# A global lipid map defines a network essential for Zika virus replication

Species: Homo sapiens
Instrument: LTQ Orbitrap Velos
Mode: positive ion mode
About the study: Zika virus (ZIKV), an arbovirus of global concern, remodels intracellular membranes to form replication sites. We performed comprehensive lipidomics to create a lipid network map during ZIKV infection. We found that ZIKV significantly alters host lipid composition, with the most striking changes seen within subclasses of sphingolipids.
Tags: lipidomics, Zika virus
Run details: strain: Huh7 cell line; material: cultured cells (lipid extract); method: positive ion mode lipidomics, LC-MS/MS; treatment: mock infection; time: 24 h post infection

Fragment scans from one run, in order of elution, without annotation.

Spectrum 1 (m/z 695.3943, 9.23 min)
strong (>30%): 581.279 637.341
medium (5-30%): 353.188 417.191 613.408 695.396
weak (<5%): 131.858 185.097 228.090 436.905 525.219 551.923 604.892 609.086

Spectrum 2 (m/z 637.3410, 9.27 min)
strong (>30%): 353.188 581.282 637.342
medium (5-30%): 525.220
weak (<5%): 165.031 229.098 241.062 297.125 393.086 525.150 581.206

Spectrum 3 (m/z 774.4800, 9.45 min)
strong (>30%): 468.527 688.745 689.442 690.333 691.315 692.310 693.328 712.253 713.289 714.218 717.356 718.472 730.002 731.277 756.389 757.364
medium (5-30%): 715.161 732.385

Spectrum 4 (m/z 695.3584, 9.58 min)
strong (>30%): 460.256 461.262
medium (5-30%): 107.009 117.032 288.985 372.676 467.971 475.811 504.288 528.658 599.723

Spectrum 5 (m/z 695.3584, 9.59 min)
strong (>30%): 460.230 461.307 502.267 504.297 505.264 610.223 613.353 637.202
medium (5-30%): 414.301 457.092 503.253 621.427 635.375 636.120 651.603 653.456 665.136 675.505

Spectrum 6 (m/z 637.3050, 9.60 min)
strong (>30%): 393.083 581.276
medium (5-30%): 337.037 363.161 413.075 449.146 469.128 525.202

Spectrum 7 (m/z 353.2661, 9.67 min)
strong (>30%): 335.340
medium (5-30%): 109.143 136.884 172.194 179.151 221.261 261.210 268.975 272.080 283.287 284.993 287.256 293.822 294.783 296.139 317.345 325.344
weak (<5%): 270.944

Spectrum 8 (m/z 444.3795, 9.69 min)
strong (>30%): 173.064 257.259 359.018 362.994 386.094 426.244 427.279
medium (5-30%): 155.893 174.020 285.240 304.262 311.292 344.152 359.948 362.020 384.298 386.968 408.957

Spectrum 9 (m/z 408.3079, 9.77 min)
strong (>30%): 248.162 249.166 250.178 266.173 267.176 408.304
medium (5-30%): 94.026 128.953 150.089 164.105 178.120 206.152 221.174 268.179 268.892 390.298
weak (<5%): 192.136 395.706

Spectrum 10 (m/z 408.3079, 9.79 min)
strong (>30%): 221.183 249.191 250.205 266.205 362.338
medium (5-30%): 220.212 222.191 248.232 267.221 334.337 406.293
weak (<5%): 206.237 251.065 294.165 295.225 348.129 390.403 391.340

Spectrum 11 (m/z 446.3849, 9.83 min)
strong (>30%): 128.954 175.028
medium (5-30%): 94.108 96.938 117.030 134.059 276.910 340.885

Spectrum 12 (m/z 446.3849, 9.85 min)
strong (>30%): 361.064 388.248 429.967
medium (5-30%): 175.097 176.019 177.073 244.118 321.036 362.120 364.095 365.263 386.095 387.180 389.379 402.400 403.975 410.225 428.415

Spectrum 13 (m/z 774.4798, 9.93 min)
strong (>30%): 689.035 690.170 692.350 693.283 713.981 715.016 716.274 756.428 757.456
medium (5-30%): 522.345 648.944 687.919 708.246 717.262 721.013 730.066 731.073 743.719

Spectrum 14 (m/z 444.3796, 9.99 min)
strong (>30%): 173.055 175.058 311.290 359.305 362.940 385.935 387.044 426.185 427.282 429.123
medium (5-30%): 157.973 174.094 360.180 362.042 384.395 388.203 401.035 428.452

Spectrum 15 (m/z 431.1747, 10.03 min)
strong (>30%): 311.287 375.096
medium (5-30%): 161.008 179.020 224.998 312.291 319.010 320.915 335.182 413.289
weak (<5%): 175.054 208.933 271.283 279.115 343.179 371.261 373.259 376.172

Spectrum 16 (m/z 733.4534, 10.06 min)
strong (>30%): 604.417 660.358
medium (5-30%): 184.161 411.941 479.570 603.641 648.039 649.220 651.184 652.393 673.472 716.551 722.485
weak (<5%): 674.464 675.153 676.077 707.262 715.267

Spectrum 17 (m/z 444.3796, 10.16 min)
strong (>30%): 173.033
medium (5-30%): 128.954 132.007 156.007 174.026 174.039 175.028 311.294 386.237
weak (<5%): 132.991 159.103 160.889 282.143 300.077 311.249 359.149 366.821

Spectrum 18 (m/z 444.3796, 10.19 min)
strong (>30%): 172.949 173.995 175.077 311.330 358.922 362.956 386.113 387.084 427.187
medium (5-30%): 117.054 132.028 158.046 176.951 359.977 384.275 385.015 408.100 426.315

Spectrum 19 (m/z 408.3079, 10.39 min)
strong (>30%): 221.206 250.155 266.182 326.948 362.318
medium (5-30%): 220.258 222.104 249.262 294.251 296.020 323.043 325.950 334.397 348.111 349.150 372.244 390.193 391.312

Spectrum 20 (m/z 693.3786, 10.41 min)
strong (>30%): 608.330 609.227 611.028 612.229 633.280 635.328 675.183 675.955 676.712
medium (5-30%): 472.331 476.055 504.360 505.548 607.455 630.243 634.184 649.109 673.121

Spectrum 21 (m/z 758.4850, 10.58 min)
strong (>30%): 184.074 425.223 503.119 595.382 672.760 673.852 676.151 677.194 698.440 699.411 700.237 701.134 702.505 722.669 740.702
medium (5-30%): 504.215 646.424 740.018

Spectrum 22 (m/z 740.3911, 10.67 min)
strong (>30%): 549.294 550.263
medium (5-30%): 309.293 485.202 548.296 655.166 656.099 658.332 659.242 680.768 681.529 682.486 683.214 696.166 697.267 722.996 723.664
weak (<5%): 722.259

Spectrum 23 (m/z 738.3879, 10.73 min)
strong (>30%): 548.246 738.389
medium (5-30%): 302.089 520.266
weak (<5%): 229.080 291.183 381.847 464.238 635.013 653.142 654.064 656.076 657.161 678.144 679.863 681.140 720.353 721.151

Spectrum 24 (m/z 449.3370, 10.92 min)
strong (>30%): 389.213 431.473
medium (5-30%): 128.929 289.324 290.316 291.164 307.097 357.327 363.877 365.046 366.906 390.128 393.080 404.985 406.049 413.284 432.417 433.118

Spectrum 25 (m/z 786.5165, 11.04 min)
strong (>30%): 701.224 703.888 704.954 728.808 743.221 768.884 769.691
medium (5-30%): 501.983 568.259 601.547 606.382 701.861 702.478 705.689 726.966 727.901 741.680 767.941

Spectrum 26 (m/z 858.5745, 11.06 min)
strong (>30%): 308.078 364.230 470.226 506.541 626.193 771.657 773.296 774.337 776.487 777.492 800.410 814.435 840.685
medium (5-30%): 219.161 524.102 764.860 795.508 841.777

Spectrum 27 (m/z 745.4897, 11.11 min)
strong (>30%): 184.073 219.174
medium (5-30%): 128.954 176.044 357.147 663.451 664.798
weak (<5%): 92.052 119.154 141.111 175.989 487.252 570.453 738.699

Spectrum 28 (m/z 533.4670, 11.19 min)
strong (>30%): 448.056 473.329 475.182 515.514
medium (5-30%): 144.943 181.016 226.885 391.340 400.271 414.944 449.151 472.532 474.476 477.362 489.342 491.122 516.414 525.017

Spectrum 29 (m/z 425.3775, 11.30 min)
strong (>30%): 407.393
medium (5-30%): 177.172 187.124 189.189 191.183 203.237 215.170 217.198 229.242 231.250 257.217 285.301 339.357 343.281 365.375 366.327 383.332 384.310

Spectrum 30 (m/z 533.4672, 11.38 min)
strong (>30%): 448.178 449.094 472.334 473.347 475.205 490.280 515.297 516.235 524.862
medium (5-30%): 144.986 227.012 451.074 452.117 474.209 476.215 488.765 497.407 525.511

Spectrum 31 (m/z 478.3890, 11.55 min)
strong (>30%): 391.311 392.910 397.100 460.278 461.214
medium (5-30%): 128.968 301.176 317.053 339.144 343.154 357.215 393.837 404.068 419.108 420.245 420.967 421.966 435.033

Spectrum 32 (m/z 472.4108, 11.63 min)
strong (>30%): 361.207 386.833 390.285 414.060 415.230 416.275 417.146 454.388 455.348
medium (5-30%): 285.251 325.326 354.261 363.223 387.849 390.989 404.276 412.255 413.063

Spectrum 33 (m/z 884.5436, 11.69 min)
strong (>30%): 287.036 784.820 799.429 802.908 810.294 825.804 827.475 840.592 854.300 855.386
medium (5-30%): 699.558 770.384 803.662 822.803 824.353 853.492 866.775 867.505

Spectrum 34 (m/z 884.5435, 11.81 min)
strong (>30%): 286.913 621.506 739.463 799.390 808.514 840.880 866.980
medium (5-30%): 578.984 628.406 741.375 750.227 798.388 802.045 802.977 811.148 817.005 822.994 824.394

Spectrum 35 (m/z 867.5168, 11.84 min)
strong (>30%): 385.192 849.481
medium (5-30%): 293.236 311.172 483.202 695.473 793.341 867.515
weak (<5%): 367.273 387.239 481.196 713.603 769.604 775.508 782.764 785.335 831.604 850.516

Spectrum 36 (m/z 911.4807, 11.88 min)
strong (>30%): 509.204 911.480
medium (5-30%): 527.214
weak (<5%): 124.937 176.992 198.974 373.211 561.258 583.240 837.433

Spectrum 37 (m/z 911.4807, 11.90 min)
strong (>30%): 509.237
medium (5-30%): 510.197
weak (<5%): 527.216 837.511 893.528

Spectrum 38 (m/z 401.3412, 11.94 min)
strong (>30%): 365.334 383.408
medium (5-30%): 175.086 203.196 219.226 253.257 257.282 271.212 283.241 317.036 343.071 366.384 384.299 393.020
weak (<5%): 185.225 229.246 303.260 341.256

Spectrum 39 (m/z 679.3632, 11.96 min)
strong (>30%): 661.504 662.475
medium (5-30%): 371.238 416.435 438.753 529.561 548.615 559.396 563.961 589.443 597.327 611.943 618.741 621.013 626.437 638.027 658.665 670.344

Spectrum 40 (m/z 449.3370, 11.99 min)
strong (>30%): 309.321 364.263 365.144 366.953 390.328 391.197 393.318 405.118 431.357
medium (5-30%): 128.957 231.025 285.079 290.124 290.991 389.115 408.130 413.235 433.102

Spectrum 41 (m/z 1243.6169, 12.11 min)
strong (>30%): 621.334 622.370 623.371
weak (<5%): 433.261 454.183 509.427 510.265 565.427 566.434 623.994

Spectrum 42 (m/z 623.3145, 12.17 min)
strong (>30%): 434.157 623.316
medium (5-30%): 433.154 435.160
weak (<5%): 147.117 148.120 189.163 223.051 239.046 244.997 295.109 296.113 321.030 322.032 377.091 378.095 510.189 566.251

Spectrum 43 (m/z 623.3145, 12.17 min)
strong (>30%): 433.127 434.132 511.173 566.240 567.213
medium (5-30%): 271.236 272.137 273.163 279.019 280.142 335.117 336.154 337.138 377.053 435.171 454.084 509.145 510.173

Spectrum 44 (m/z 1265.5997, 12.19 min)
strong (>30%): 643.360 644.351 645.344

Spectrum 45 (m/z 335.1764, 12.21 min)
strong (>30%): 243.161 279.119
medium (5-30%): 205.068 213.126 215.245 223.098 271.287 277.152 281.119
weak (<5%): 193.117 243.793 249.138 253.236 269.296 283.212 295.242 305.352 317.318

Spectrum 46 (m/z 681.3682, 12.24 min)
strong (>30%): 622.451
medium (5-30%): 370.361 517.312 538.473 557.276 564.886 596.054 621.345 623.403 625.471 663.509 681.368
weak (<5%): 475.414 508.575 522.534 539.604 599.896 655.297

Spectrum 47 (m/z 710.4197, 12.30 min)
strong (>30%): 534.619 622.615 623.408 625.195 628.371 650.468 652.166 653.181 688.197 692.434 693.463 702.280
medium (5-30%): 342.128 569.611 629.532 645.142 651.277 654.043

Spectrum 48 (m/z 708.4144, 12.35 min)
strong (>30%): 621.458 623.187 626.357 647.899 649.817 691.519
medium (5-30%): 184.083 507.754 540.425 624.195 627.231 641.102 650.671 651.276 665.206 687.537 693.308 696.907

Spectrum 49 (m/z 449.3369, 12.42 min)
strong (>30%): 290.101 364.048 367.280 389.446 391.038 391.960 392.744 403.479 407.058 431.406
medium (5-30%): 128.982 166.129 365.354 380.926 408.301 411.415 430.675 432.371

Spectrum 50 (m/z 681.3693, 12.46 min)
strong (>30%): 262.213 500.455 501.536 518.485 519.495
medium (5-30%): 263.240 488.488 502.492 503.511 596.087 599.160 621.387 622.328 623.554
weak (<5%): 256.264 257.254 489.496 662.975

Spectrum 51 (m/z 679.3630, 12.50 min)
strong (>30%): 621.393 661.620 662.548
medium (5-30%): 266.127 291.245 422.259 441.220 512.279 581.539 594.287 594.898 596.960 602.884 622.151 623.485 636.464 660.817 670.703

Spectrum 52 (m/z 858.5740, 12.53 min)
strong (>30%): 503.188 720.536 858.581
medium (5-30%): 150.888 184.074 236.963 278.237 324.836 376.361 398.381 455.184 456.186 474.203 479.187 480.191 504.188 660.133 695.669

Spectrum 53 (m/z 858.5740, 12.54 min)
strong (>30%): 503.234 504.206 720.502
medium (5-30%): 480.283 534.465 687.397 738.444 772.438 773.379 776.267 777.165 797.321 798.482 800.740 814.042 815.083 838.338 840.426

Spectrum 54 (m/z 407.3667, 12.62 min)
strong (>30%): 159.081 177.137 187.119 191.145 201.123 213.120 215.147 217.166 227.118 229.146 257.192 269.185 283.181 297.211
medium (5-30%): 255.184 311.246 337.284 351.268

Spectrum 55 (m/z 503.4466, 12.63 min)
strong (>30%): 420.868 485.522 486.356
medium (5-30%): 268.252 285.014 327.137 349.297 358.967 377.312 418.461 419.092 441.078 443.299 445.360 449.859 458.459 460.334 497.589

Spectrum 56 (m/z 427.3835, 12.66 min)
strong (>30%): 408.406 409.386
medium (5-30%): 177.141 188.083 191.149 216.207 217.204 218.260 229.165 230.186 231.259 232.202 233.204 258.225 285.318 286.277 287.327 384.373

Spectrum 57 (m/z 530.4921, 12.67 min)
strong (>30%): 207.102 229.175 371.116 403.267 407.497 425.373 445.134 446.112 449.069 472.448 473.195 512.486 513.444
medium (5-30%): 290.131 373.299 448.122 489.182 505.031

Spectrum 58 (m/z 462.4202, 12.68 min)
strong (>30%): 427.409 444.432 445.141
medium (5-30%): 121.133 126.148 129.071 135.115 149.081 150.189 188.135 192.219 337.295 377.091 377.991 380.938 403.141 405.215 446.036

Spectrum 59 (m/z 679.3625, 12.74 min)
strong (>30%): 621.066 661.276 662.526
medium (5-30%): 419.063 423.301 431.476 581.339 591.100 594.249 594.875 596.402 611.113 619.126 636.099 636.935 658.110 659.234 670.695

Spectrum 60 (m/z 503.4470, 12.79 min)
strong (>30%): 128.953 367.193
medium (5-30%): 94.035 106.113 118.119 121.950 133.849 134.165 139.077 292.234 308.042 333.718 348.830
